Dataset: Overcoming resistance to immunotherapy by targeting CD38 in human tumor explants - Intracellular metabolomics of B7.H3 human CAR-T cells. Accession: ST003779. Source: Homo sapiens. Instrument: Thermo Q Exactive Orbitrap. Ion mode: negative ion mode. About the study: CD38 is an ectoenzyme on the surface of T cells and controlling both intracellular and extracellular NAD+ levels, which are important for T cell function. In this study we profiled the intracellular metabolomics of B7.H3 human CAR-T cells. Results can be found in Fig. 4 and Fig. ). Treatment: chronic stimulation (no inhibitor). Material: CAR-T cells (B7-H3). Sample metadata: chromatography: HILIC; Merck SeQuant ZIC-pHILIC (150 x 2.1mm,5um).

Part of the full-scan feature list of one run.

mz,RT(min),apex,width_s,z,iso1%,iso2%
211.073,0.41,2.8e5,10,-,-,-
292.891,0.41,2.8e5,5,-,-,-
172.051,0.41,2.6e5,7,-,-,-
216.052,0.41,2.6e5,5,-,-,-
199.073,0.41,2.6e5,5,-,-,-
182.047,0.41,2.5e5,5,-,-,-
215.093,0.41,2.5e5,5,-,-,-
234.099,0.41,2.5e5,6,-,-,-
215.057,0.41,2.5e5,5,-,-,-
149.083,0.41,2.5e5,5,-,-,-
192.089,0.41,2.5e5,10,-,-,-
269.115,0.41,2.4e5,10,-,-,-
258.099,0.41,2.4e5,6,-,-,-
223.073,0.41,2.4e5,5,-,-,-
156.057,0.41,2.4e5,6,-,-,-
162.078,0.41,2.4e5,10,-,-,-
155.036,0.41,2.4e5,7,-,-,-
215.105,0.41,2.4e5,12,-,-,-
110.024,0.41,2.4e5,5,-,-,-
188.046,0.41,2.3e5,7,-,-,-
174.042,0.41,2.3e5,10,-,-,-
239.105,0.41,2.3e5,10,-,-,-
237.089,0.41,2.3e5,11,-,-,-
208.072,0.41,2.2e5,5,-,-,-
158.072,0.41,2.2e5,10,-,-,-
212.057,0.41,2.2e5,8,-,-,-
119.036,0.41,2.2e5,8,-,-,-
240.089,0.41,2.2e5,10,-,-,-
267.100,0.41,2.1e5,7,-,-,-
229.073,0.41,2.1e5,6,-,-,-
227.105,0.41,2.1e5,10,-,-,-
201.042,0.41,2.0e5,5,-,-,-
188.093,0.41,2.0e5,5,-,-,-
139.015,0.41,2.0e5,5,-,-,-
178.026,0.41,1.9e5,5,-,-,-
213.078,0.41,1.9e5,5,-,-,-
253.084,0.41,1.8e5,10,-,-,-
141.067,0.41,1.8e5,8,-,-,-
147.056,0.41,1.8e5,10,-,-,-
186.042,0.41,1.7e5,5,-,-,-
310.902,0.41,1.7e5,6,-,-,-
151.026,0.41,1.7e5,11,-,-,-
143.082,0.41,1.7e5,12,-,-,-
228.052,0.41,1.7e5,5,-,-,-
170.047,0.41,1.7e5,5,-,-,-
136.051,0.49,1.4e6,5,-,-,-
83.025,0.49,1.1e6,5,-,-,-
91.030,0.49,8.7e5,5,-,-,-
82.041,0.49,7.3e5,6,-,-,-
108.020,0.49,7.1e5,5,-,-,-
95.025,0.49,7.0e5,5,-,-,-
107.025,0.49,6.6e5,5,-,-,-
125.035,0.49,6.5e5,5,-,-,-
179.057,0.49,6.0e5,5,-,-,-
110.036,0.49,5.8e5,5,-,-,-
111.020,0.49,5.5e5,5,-,-,-
97.040,0.49,5.2e5,5,-,-,-
92.025,0.49,4.5e5,6,-,-,-
138.067,0.49,4.4e5,5,-,-,-
113.035,0.49,4.0e5,5,-,-,-
173.083,0.49,3.8e5,6,-,-,-
160.063,0.49,3.8e5,7,-,-,-
140.046,0.49,3.8e5,12,-,-,-
138.031,0.49,3.4e5,5,-,-,-
139.051,0.49,3.4e5,5,-,-,-
225.089,0.49,3.1e5,6,-,-,-
90.010,0.49,3.0e5,6,-,-,-
96.009,0.49,2.8e5,5,-,-,-
126.031,0.49,2.8e5,5,-,-,-
134.072,0.49,2.6e5,5,-,-,-
111.056,0.49,2.5e5,10,-,-,-
84.020,0.49,2.4e5,5,-,-,-
153.030,0.49,2.2e5,5,-,-,-
112.040,0.49,2.2e5,6,-,-,-
112.015,0.49,2.2e5,6,-,-,-
114.019,0.49,2.2e5,5,-,-,-
171.067,0.81,7.9e5,6,-,-,-
145.052,0.81,7.9e5,6,-,-,-
121.052,0.81,5.9e5,6,-,-,-
157.052,0.81,5.5e5,6,-,-,-
133.052,0.81,5.5e5,6,-,-,-
148.051,0.81,5.0e5,6,-,-,-
130.041,0.81,4.8e5,6,-,-,-
159.067,0.81,4.2e5,6,-,-,-
163.062,0.81,4.2e5,6,-,-,-
118.041,0.81,4.1e5,6,-,-,-
147.067,0.81,3.6e5,6,-,-,-
175.062,0.81,3.6e5,6,-,-,-
186.078,0.81,2.9e5,6,-,-,-
189.078,0.81,2.9e5,6,-,-,-
198.078,0.81,2.8e5,6,-,-,-
173.083,0.81,2.7e5,6,-,-,-
162.067,0.81,2.5e5,6,-,-,-
172.063,0.81,2.4e5,6,-,-,-
177.078,0.81,2.2e5,5,-,-,-
200.094,0.81,2.1e5,6,-,-,-
210.078,0.81,2.0e5,6,-,-,-
144.056,0.81,2.0e5,6,-,-,-
146.072,0.81,2.0e5,6,-,-,-
214.073,0.81,2.0e5,6,-,-,-
150.067,0.81,2.0e5,7,-,-,-
187.062,0.81,2.0e5,6,-,-,-
216.089,0.81,1.9e5,6,-,-,-
202.073,0.81,1.9e5,6,-,-,-
228.089,0.81,1.8e5,6,-,-,-
185.083,0.81,1.8e5,6,-,-,-
225.089,0.81,1.7e5,7,-,-,-
201.078,0.81,1.7e5,6,-,-,-
160.051,0.81,1.7e5,6,-,-,-
133.040,0.81,1.7e5,6,-,-,-
132.056,0.83,1.5e6,5,-,-,-
179.057,0.99,1.5e6,6,-,-,-
95.025,0.99,1.5e6,5,-,-,-
149.047,0.99,1.4e6,5,-,-,-
177.078,0.99,1.4e6,5,-,-,-
125.035,0.99,1.4e6,5,-,-,-
202.073,0.99,1.4e6,5,-,-,-
82.041,0.99,1.4e6,5,-,-,-
161.047,0.99,1.3e6,5,-,-,-
186.078,0.99,1.3e6,5,-,-,-
130.041,0.99,1.3e6,5,-,-,-
152.046,0.99,1.2e6,5,-,-,-
111.020,0.99,1.2e6,5,-,-,-
123.056,0.99,1.2e6,5,-,-,-
166.062,0.99,1.1e6,5,-,-,-
110.036,0.99,1.1e6,5,-,-,-
137.035,0.99,1.1e6,5,-,-,-
187.062,0.99,1.1e6,5,-,-,-
138.067,0.99,1.1e6,5,-,-,-
97.041,0.99,1.1e6,5,-,-,-
172.063,0.99,1.1e6,5,-,-,-
119.025,0.99,1.1e6,5,-,-,-
92.025,0.99,1.0e6,5,-,-,-
135.068,0.99,1.0e6,5,-,-,-
121.041,0.99,1.0e6,5,-,-,-
164.046,0.99,1.0e6,5,-,-,-
160.052,0.99,9.9e5,5,-,-,-
113.035,0.99,9.8e5,5,-,-,-
173.083,0.99,9.7e5,5,-,-,-
216.089,0.99,9.5e5,5,-,-,-
193.073,0.99,9.5e5,11,-,-,-
198.078,0.99,9.3e5,5,-,-,-
173.047,0.99,9.3e5,5,-,-,-
160.063,0.99,9.2e5,5,-,-,-
140.046,0.99,9.2e5,7,-,-,-
214.073,0.99,8.8e5,5,-,-,-
200.094,0.99,8.7e5,6,-,-,-
191.057,0.99,8.7e5,5,-,-,-
190.073,0.99,8.6e5,5,-,-,-
150.031,0.99,8.3e5,5,-,-,-
146.036,0.99,8.2e5,5,-,-,-
123.020,0.99,8.2e5,5,-,-,-
178.062,0.99,8.1e5,6,-,-,-
225.089,0.99,8.1e5,7,-,-,-
184.063,0.99,8.0e5,5,-,-,-
105.046,0.99,7.9e5,5,-,-,-
98.025,0.99,7.7e5,5,-,-,-
138.031,0.99,7.7e5,5,-,-,-
205.073,0.99,7.7e5,8,-,-,-
146.072,0.99,7.4e5,5,-,-,-
127.051,0.99,7.3e5,5,-,-,-
158.047,0.99,7.3e5,5,-,-,-
139.051,0.99,7.2e5,5,-,-,-
201.078,0.99,7.0e5,5,-,-,-
232.924,0.99,6.9e5,6,-,-,-
120.020,0.99,6.9e5,5,-,-,-
126.031,0.99,6.7e5,5,-,-,-
81.046,0.99,6.7e5,5,-,-,-
191.094,0.99,6.6e5,7,-,-,-
99.020,0.99,6.4e5,5,-,-,-
134.072,0.99,6.4e5,5,-,-,-
133.041,0.99,6.4e5,5,-,-,-
204.089,0.99,6.3e5,11,-,-,-
151.062,0.99,6.2e5,10,-,-,-
144.057,0.99,6.2e5,5,-,-,-
117.021,0.99,6.2e5,8,-,-,-
108.057,0.99,6.1e5,5,-,-,-
228.089,0.99,6.0e5,6,-,-,-
135.031,0.99,6.0e5,5,-,-,-
93.009,0.99,5.9e5,5,-,-,-
176.046,0.99,5.8e5,5,-,-,-
218.068,0.99,5.8e5,10,-,-,-
111.056,0.99,5.8e5,5,-,-,-
151.051,0.99,5.7e5,5,-,-,-
188.058,0.99,5.6e5,6,-,-,-
232.084,0.99,5.6e5,11,-,-,-
174.078,0.99,5.5e5,5,-,-,-
90.010,0.99,5.4e5,5,-,-,-
137.047,0.99,5.3e5,10,-,-,-
135.056,0.99,5.3e5,5,-,-,-
112.040,0.99,5.3e5,5,-,-,-
147.031,0.99,5.1e5,5,-,-,-
116.025,0.99,5.0e5,5,-,-,-
159.031,0.99,5.0e5,5,-,-,-
203.094,0.99,5.0e5,11,-,-,-
203.057,0.99,5.0e5,5,-,-,-
161.083,0.99,5.0e5,5,-,-,-
177.042,0.99,4.9e5,5,-,-,-
148.063,0.99,4.9e5,7,-,-,-
135.020,0.99,4.9e5,5,-,-,-
